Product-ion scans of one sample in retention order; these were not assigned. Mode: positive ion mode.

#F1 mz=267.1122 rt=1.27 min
87.046=594
128.983=761
137.043=642
139.048=618
145.110=571
167.075=714
188.100=999
200.088=642
202.086=618
206.069=714
209.009=737
228.997=594
233.072=666
246.048=832

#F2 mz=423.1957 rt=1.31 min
123.041=63
139.038=271
147.042=54
165.052=47
223.093=999
224.098=103
225.110=471
226.110=74
291.086=437
292.089=89

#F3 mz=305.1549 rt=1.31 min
85.027=104
97.065=161
139.037=104
150.060=91
151.043=95
173.135=95
185.057=91
210.072=88
211.099=91
215.090=95
243.054=104
247.011=88
285.070=88
305.155=999

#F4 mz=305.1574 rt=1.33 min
111.120=62
137.036=77
137.059=84
137.073=74
149.095=59
153.074=82
159.009=57
180.060=57
196.084=87
200.078=79
216.100=97
288.148=151
303.084=126
305.154=999

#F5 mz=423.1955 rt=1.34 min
123.046=55
139.038=198
147.044=40
207.065=51
221.079=73
223.094=999
224.097=62
225.110=394
291.086=378

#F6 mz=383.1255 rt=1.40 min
95.086=70
119.050=85
162.951=93
177.054=75
183.097=476
189.089=73
221.080=138
223.095=999
224.100=108
224.987=70
225.110=105
229.127=105
281.128=95
302.104=78

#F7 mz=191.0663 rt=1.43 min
81.068=87
95.062=84
109.065=108
111.081=96
112.037=90
136.990=78
140.023=147
144.104=81
149.053=114
155.109=96
167.068=96
168.074=153
173.080=180
191.067=999

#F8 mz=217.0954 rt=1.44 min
102.967=49
125.067=54
141.094=75
145.045=61
147.044=79
153.095=79
155.101=52
159.072=59
165.057=52
165.090=135
183.101=999
184.104=82
199.101=79
201.109=121

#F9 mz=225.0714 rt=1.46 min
139.048=551
139.070=586
145.094=569
146.063=758
159.048=569
160.992=551
171.115=551
183.026=586
206.083=689
207.102=827
207.134=586
208.115=534
223.096=999
225.072=999

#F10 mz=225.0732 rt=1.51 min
105.071=226
122.061=280
139.033=240
149.095=246
151.114=233
160.995=226
174.002=220
177.067=280
179.036=226
180.114=333
192.036=373
207.066=226
215.081=326
225.075=999

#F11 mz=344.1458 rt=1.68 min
123.044=202
147.042=108
153.056=237
154.060=118
164.074=108
165.047=386
183.100=186
185.080=999
193.052=226
199.028=99
199.072=139
211.072=214
263.108=96
327.082=139

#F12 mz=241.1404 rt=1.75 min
91.053=77
99.046=96
107.049=99
123.044=172
141.088=124
165.047=86
165.131=93
167.065=80
181.085=185
181.119=105
183.083=140
201.055=102
222.118=86
241.142=999

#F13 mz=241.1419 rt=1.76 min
99.042=105
107.048=67
152.044=70
155.108=99
179.102=75
184.004=86
185.070=72
195.099=91
200.036=97
207.149=105
210.033=70
221.056=83
225.029=78
241.141=999

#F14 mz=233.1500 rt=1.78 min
85.035=76
95.080=71
98.024=67
115.046=183
153.064=167
154.125=89
155.105=96
169.121=71
172.131=149
197.138=76
202.044=82
211.054=123
215.086=98
233.147=999

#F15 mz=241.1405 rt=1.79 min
99.045=180
111.044=174
111.076=86
131.079=89
149.093=89
174.075=86
179.138=83
180.123=86
204.126=95
207.144=118
223.120=115
225.152=186
239.121=130
241.140=999

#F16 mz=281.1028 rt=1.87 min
97.029=138
110.977=145
116.985=162
140.989=165
182.994=182
185.079=260
211.047=172
221.078=250
234.087=142
259.059=506
261.057=257
263.095=223
268.069=999
281.106=557

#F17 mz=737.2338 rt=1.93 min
146.048=64
185.079=277
186.085=75
219.021=68
403.084=69
421.106=69
445.100=75
498.148=999
499.145=242
499.202=84
501.155=204
517.122=126
535.124=68
737.238=89

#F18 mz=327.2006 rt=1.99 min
89.058=506
107.050=345
133.085=999
145.048=111
175.061=113
177.113=181
211.073=122
237.087=102
259.061=144
260.083=144
268.076=292
277.081=100
325.153=159
327.203=667

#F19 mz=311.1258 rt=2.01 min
183.077=145
184.073=263
185.079=204
211.075=999
212.079=154
225.091=319
226.095=180
234.062=142
237.086=148
251.113=198
253.098=296
294.118=180
309.076=142
309.126=219

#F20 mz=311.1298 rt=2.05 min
184.093=95
211.075=999
212.078=217
225.089=317
237.090=183
249.089=98
251.106=215
253.084=163
265.086=97
275.101=128
293.122=138
294.126=98
309.142=150
311.128=495

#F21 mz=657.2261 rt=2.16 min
156.012=374
271.031=999
272.036=117
273.024=61

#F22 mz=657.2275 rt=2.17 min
156.010=264
269.141=43
271.031=999
272.035=164
273.028=68

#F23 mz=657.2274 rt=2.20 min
108.043=53
156.011=385
158.005=60
207.138=92
225.146=92
267.144=46
271.032=999
272.034=136
273.027=80

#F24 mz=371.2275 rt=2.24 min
87.040=69
89.059=999
133.084=974
134.087=122
177.113=589
207.107=42
221.137=122
239.144=49
265.163=71
327.203=104
353.206=60
369.131=287
369.196=60
371.230=938

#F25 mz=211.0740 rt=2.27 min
93.061=111
123.081=122
139.056=120
141.073=125
153.088=140
165.091=296
167.067=265
169.076=122
183.080=307
193.076=148
193.122=222
193.156=131
195.139=151
211.076=999

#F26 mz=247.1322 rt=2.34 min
105.076=196
123.077=175
131.085=283
141.068=179
145.101=189
153.090=162
169.094=142
171.081=226
173.137=162
199.115=226
201.128=223
211.098=213
211.128=216
247.136=999

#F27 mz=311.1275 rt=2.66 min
151.078=156
191.082=164
194.072=177
211.073=402
219.084=270
237.091=938
249.092=210
251.103=154
275.109=182
277.120=128
293.115=329
295.142=179
309.166=752
311.129=999

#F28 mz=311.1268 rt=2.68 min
99.046=270
125.093=138
181.085=158
211.074=205
219.076=208
223.076=141
237.091=999
238.094=238
249.096=171
275.117=268
291.116=151
293.123=190
309.166=791
311.129=876

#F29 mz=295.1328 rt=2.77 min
178.077=178
199.076=207
207.079=269
209.106=146
211.073=599
212.081=252
218.072=146
235.074=240
236.083=174
237.090=402
253.088=585
277.127=460
293.134=162
295.135=999

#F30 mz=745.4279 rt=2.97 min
133.101=15
135.115=19
175.148=30
193.159=65
211.169=352
212.172=67
373.221=117
374.227=41
445.181=23
745.421=999

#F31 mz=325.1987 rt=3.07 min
99.046=35
123.040=32
133.063=33
137.059=70
139.108=24
151.073=32
167.105=24
177.092=26
207.143=25
233.151=39
305.178=30
323.145=42
323.178=105
325.198=999

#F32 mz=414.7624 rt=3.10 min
86.097=193
89.060=764
133.087=999
134.087=142
141.090=144
144.076=226
155.100=199
166.092=349
167.071=207
177.115=171
199.123=233
221.139=550
284.160=227
412.224=154

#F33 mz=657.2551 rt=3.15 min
181.050=999
182.052=104
199.060=92
325.091=62
343.104=357
655.349=65

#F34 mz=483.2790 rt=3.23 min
87.043=158
89.061=879
133.085=999
144.075=261
166.090=623
177.114=599
188.103=920
210.118=451
221.138=315
232.128=196
254.142=162
276.153=192
481.242=457
481.273=398

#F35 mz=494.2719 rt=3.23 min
89.059=117
133.086=64
166.086=48
177.116=39
183.139=39
188.106=72
267.153=75
354.150=39
483.275=142
491.261=143
491.762=175
492.262=84
492.305=41
494.269=999

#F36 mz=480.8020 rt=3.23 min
89.059=999
107.048=213
133.084=950
144.077=371
166.091=519
177.113=641
188.102=238
199.129=557
221.140=364
327.203=284
463.268=293
478.246=322
479.233=557
479.260=689

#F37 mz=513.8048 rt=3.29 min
89.060=962
133.084=941
166.092=317
177.112=825
188.107=264
210.113=275
225.152=254
232.130=428
250.148=307
505.291=999
505.800=878
511.236=412
511.320=418
512.283=375

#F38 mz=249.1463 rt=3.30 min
97.064=34
99.082=32
113.060=39
119.085=54
121.084=32
123.080=34
141.071=43
163.073=31
174.078=35
175.113=31
205.118=35
212.983=39
245.042=32
249.147=999

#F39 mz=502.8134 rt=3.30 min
87.043=213
89.058=500
133.085=999
144.077=237
166.091=333
177.112=774
188.099=570
199.125=242
211.168=283
221.138=362
232.127=207
277.144=447
279.162=266
353.222=207

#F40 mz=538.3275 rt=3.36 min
80.054=164
89.058=873
102.067=297
133.085=999
155.100=289
164.108=151
177.112=728
184.073=153
199.125=211
221.139=176
243.153=395
247.087=206
535.280=274
535.314=359

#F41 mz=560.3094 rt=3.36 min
89.059=37
133.087=67
144.072=34
177.110=43
210.113=36
276.152=35
298.164=29
407.201=31
549.321=37
549.821=63
557.300=81
557.823=98
558.301=30
560.308=999

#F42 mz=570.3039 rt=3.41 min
89.059=118
124.998=54
133.085=177
166.089=67
177.112=92
184.073=999
185.076=70
221.140=54
254.139=44
567.308=123
568.305=47
570.304=640

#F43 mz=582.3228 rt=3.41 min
89.062=68
133.087=180
146.089=48
165.090=48
166.090=52
177.111=58
184.074=339
232.128=59
276.158=46
571.831=53
579.305=129
579.834=117
580.340=62
582.323=999

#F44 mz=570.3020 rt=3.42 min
89.060=68
133.087=200
144.079=76
165.088=44
184.073=999
185.073=56
221.133=43
247.132=40
251.126=51
276.158=49
567.312=214
568.306=74
570.309=698

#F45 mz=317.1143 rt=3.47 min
85.026=206
107.048=290
124.992=147
127.114=127
147.078=150
158.992=295
185.039=399
201.004=132
202.132=127
251.095=366
260.095=132
283.163=155
291.042=409
317.116=999

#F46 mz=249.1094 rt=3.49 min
83.019=32
107.084=49
109.103=31
137.089=30
149.104=30
153.041=33
161.098=31
161.133=29
163.128=31
191.086=29
227.114=42
231.135=44
247.066=30
249.108=999

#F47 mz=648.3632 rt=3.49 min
133.082=50
159.077=37
177.113=40
309.166=38
337.190=39
349.179=45
391.209=46
393.224=42
637.870=107
638.383=41
645.346=59
645.872=132
646.373=112
648.359=999

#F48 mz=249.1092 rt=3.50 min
95.049=42
108.046=59
113.063=43
150.060=40
162.079=38
175.085=37
185.133=48
189.125=50
196.075=40
207.101=38
209.117=41
236.115=42
237.088=40
249.112=999

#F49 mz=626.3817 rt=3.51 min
133.084=182
177.111=78
184.074=90
245.937=63
541.005=66
622.030=84
623.031=999
623.322=41
624.037=243

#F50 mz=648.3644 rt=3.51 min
89.060=66
133.084=193
177.112=215
184.071=71
199.121=63
221.134=113
243.155=79
337.205=148
637.385=76
637.880=77
645.342=92
645.869=100
645.891=115
648.360=999

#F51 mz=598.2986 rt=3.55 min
184.073=999
185.077=76
595.355=107
596.325=59
598.299=978

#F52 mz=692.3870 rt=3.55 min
133.085=98
335.178=71
337.199=55
349.199=70
351.213=476
352.213=50
365.193=157
377.203=50
379.214=54
681.395=63
689.376=100
689.903=221
690.410=143
692.389=999

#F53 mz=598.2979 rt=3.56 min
184.073=808
595.350=72
598.297=999

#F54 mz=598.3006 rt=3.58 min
184.073=999
185.073=43
595.356=108
596.345=61
598.299=793

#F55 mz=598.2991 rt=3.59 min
124.998=73
184.073=999
185.074=65
217.052=45
299.108=42
595.350=329
596.340=63
598.300=911

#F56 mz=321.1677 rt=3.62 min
111.085=49
121.027=47
183.076=49
189.123=51
203.072=120
207.135=49
216.152=51
223.100=54
229.119=47
234.013=51
251.137=47
319.151=192
319.188=188
321.166=999

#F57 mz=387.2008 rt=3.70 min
111.076=136
125.059=147
143.107=198
157.102=168
213.110=182
221.122=133
227.127=166
333.209=174
351.221=261
367.207=179
371.225=144
385.173=136
385.212=231
387.200=999

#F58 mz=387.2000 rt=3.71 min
107.085=119
125.096=188
139.083=129
141.092=129
145.100=124
165.088=184
209.121=138
275.199=129
293.176=169
337.095=136
349.234=124
351.214=191
351.255=131
387.201=999

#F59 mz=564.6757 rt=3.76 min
89.054=311
133.087=863
155.098=894
177.112=999
188.103=522
190.117=432
235.166=442
251.159=291
267.157=316
333.172=336
335.180=487
421.210=276
561.302=432
562.342=407

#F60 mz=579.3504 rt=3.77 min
89.060=584
102.067=140
133.085=819
144.075=179
155.102=334
175.094=149
177.112=521
184.076=512
199.123=234
221.136=236
337.205=147
403.216=140
577.334=504
579.350=999

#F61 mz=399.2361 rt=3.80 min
83.049=171
99.042=152
121.101=119
153.090=119
155.107=212
173.134=158
183.098=127
279.230=167
361.194=148
379.237=142
383.237=127
397.145=121
397.219=191
399.234=999

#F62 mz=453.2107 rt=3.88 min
209.079=83
251.123=54
335.182=144
336.187=55
393.224=72
433.255=72
450.249=47
451.266=999
453.210=531

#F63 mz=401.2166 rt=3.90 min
97.100=89
125.095=127
126.100=80
157.082=87
171.105=148
213.111=83
227.128=80
238.093=80
251.126=131
290.161=76
366.286=100
399.190=111
399.230=103
401.219=999

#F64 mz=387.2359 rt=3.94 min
107.088=112
125.096=100
143.111=91
165.091=108
183.139=116
189.103=104
201.115=140
205.125=91
239.183=93
261.074=99
345.185=91
367.248=138
368.244=97
387.240=999

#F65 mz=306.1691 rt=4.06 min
99.043=99
138.089=94
157.049=87
161.099=213
176.068=97
186.053=92
217.157=107
245.156=92
277.055=114
278.175=203
279.174=124
289.178=164
291.191=124
306.171=999

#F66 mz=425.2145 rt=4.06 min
109.066=207
123.077=140
127.112=143
137.093=140
141.087=171
155.108=158
161.093=146
183.114=137
221.153=137
359.181=140
406.237=149
423.208=161
423.244=219
425.219=999

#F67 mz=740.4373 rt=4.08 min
125.000=79
133.102=78
139.003=68
139.114=70
184.072=999
185.077=74
189.087=76
245.068=68
389.234=70
397.240=76
431.239=73
737.435=154
738.410=171
740.430=525

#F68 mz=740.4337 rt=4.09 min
184.072=999
185.074=65
229.161=53
269.065=54
365.187=54
389.199=74
391.210=49
441.221=52
449.214=50
722.432=58
723.430=81
737.409=77
738.418=81
740.429=555

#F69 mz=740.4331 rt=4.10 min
111.081=40
184.073=999
185.081=65
381.188=72
393.220=54
455.228=92
471.190=162
582.310=81
719.365=43
722.397=44
737.426=66
738.427=60
740.438=431

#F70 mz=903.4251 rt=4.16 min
227.058=61
245.070=72
301.096=114
319.105=43
455.225=47
471.190=999
472.193=218
903.431=83

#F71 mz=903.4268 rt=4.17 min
227.059=63
245.069=74
263.081=70
283.086=41
301.096=93
319.106=54
455.229=82
471.190=999
472.194=242
903.424=103

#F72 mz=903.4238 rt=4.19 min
227.057=63
245.068=89
263.083=76
283.086=45
301.096=73
455.222=98
467.257=53
471.190=999
472.192=295
473.196=78
903.422=122

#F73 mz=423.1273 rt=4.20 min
139.111=683
143.108=215
156.016=194
193.121=188
209.153=164
221.151=200
237.108=188
285.021=886
287.014=376
405.224=221
407.264=179
421.225=769
421.254=999
423.123=760

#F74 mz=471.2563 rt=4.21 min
163.108=397
209.045=269
209.115=343
227.055=451
245.066=706
263.078=367
283.153=363
301.092=789
433.311=269
455.232=407
456.243=245
469.272=446
469.303=348
471.261=999

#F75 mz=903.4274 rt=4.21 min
227.059=110
245.070=144
263.071=47
263.087=68
301.093=120
455.236=53
471.189=999
472.187=227
472.238=68
473.199=70
474.195=54
900.505=54
901.494=58
901.542=60

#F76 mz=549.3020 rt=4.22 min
95.082=104
123.083=114
165.085=112
177.107=118
184.071=310
235.128=90
267.154=114
335.183=245
375.127=88
435.241=194
533.308=168
547.177=96
547.290=441
549.303=999

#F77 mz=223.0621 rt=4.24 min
83.045=207
99.046=227
111.088=193
135.030=227
135.079=393
137.131=282
159.116=234
192.126=207
202.103=386
207.036=365
207.134=200
209.051=282
214.108=179
223.062=999

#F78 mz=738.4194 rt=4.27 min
145.064=51
149.095=65
184.073=999
185.080=76
237.113=56
379.223=66
413.201=70
426.198=80
485.214=60
735.359=108
735.437=105
736.355=90
736.424=60
738.417=508

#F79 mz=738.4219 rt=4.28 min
123.075=52
177.113=58
179.146=54
183.028=63
184.073=999
185.079=75
276.137=51
277.179=52
377.220=54
577.297=52
735.364=84
735.430=104
736.426=89
738.419=361

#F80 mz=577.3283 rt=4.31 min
227.129=136
231.123=104
289.145=90
335.181=85
393.223=171
401.220=92
539.291=109
541.298=101
559.319=126
561.364=114
563.403=87
574.310=198
575.317=998
577.335=999

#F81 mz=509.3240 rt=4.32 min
83.055=73
109.063=86
135.081=84
151.068=97
165.088=93
205.081=76
209.157=80
245.142=73
265.149=87
436.266=104
493.314=86
506.319=97
507.280=365
509.320=999

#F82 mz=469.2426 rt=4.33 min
99.042=140
125.094=96
133.098=92
143.107=69
167.110=66
193.122=63
225.108=93
466.246=104
466.278=71
466.311=78
467.224=410
467.258=260
467.304=119
469.241=999

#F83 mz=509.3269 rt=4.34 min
99.043=296
125.101=310
144.097=240
155.109=250
203.099=347
246.146=240
263.082=287
263.192=236
291.186=264
393.226=305
457.311=305
488.259=314
506.301=476
507.269=999

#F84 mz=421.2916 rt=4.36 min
123.041=82
209.112=79
231.124=64
233.111=78
323.189=55
361.234=134
362.240=55
401.198=82
402.218=59
402.295=59
403.278=142
419.240=751
419.275=576
421.291=999

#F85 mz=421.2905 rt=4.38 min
123.043=45
133.085=59
187.142=48
195.110=59
203.142=63
232.120=48
235.063=45
250.139=63
321.166=48
383.121=57
401.218=69
419.168=69
419.240=744
421.292=999

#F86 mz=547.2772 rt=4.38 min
83.086=440
89.056=455
173.129=485
213.116=745
221.118=455
227.130=768
333.204=440
335.187=619
361.204=470
511.273=432
529.256=589
544.305=641
544.339=514
545.316=999

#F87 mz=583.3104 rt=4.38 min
123.045=130
143.106=156
184.072=127
245.084=132
261.144=159
267.154=130
381.205=162
523.303=162
567.321=185
579.350=162
580.350=673
581.260=392
581.367=713
583.307=999

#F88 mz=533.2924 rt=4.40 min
143.105=153
153.091=303
184.075=150
230.123=153
233.152=153
245.140=174
309.168=162
387.199=252
398.267=168
417.236=255
419.243=198
477.282=195
518.322=195
531.290=999

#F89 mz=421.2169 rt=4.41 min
125.059=65
151.074=66
177.089=63
228.130=69
233.111=153
243.124=62
289.087=65
360.140=65
361.231=86
387.257=75
419.183=86
419.240=999
419.276=449
421.220=851

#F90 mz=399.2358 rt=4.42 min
121.099=151
125.098=170
131.080=148
155.102=158
171.103=208
173.096=148
177.063=183
189.111=186
211.131=800
217.142=195
227.132=410
275.202=192
397.173=148
399.234=999

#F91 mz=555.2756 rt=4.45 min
109.102=88
143.103=136
145.099=129
155.105=116
323.223=98
395.204=95
536.330=101
537.292=115
537.362=95
539.320=85
552.312=191
552.357=173
553.327=315
555.273=999
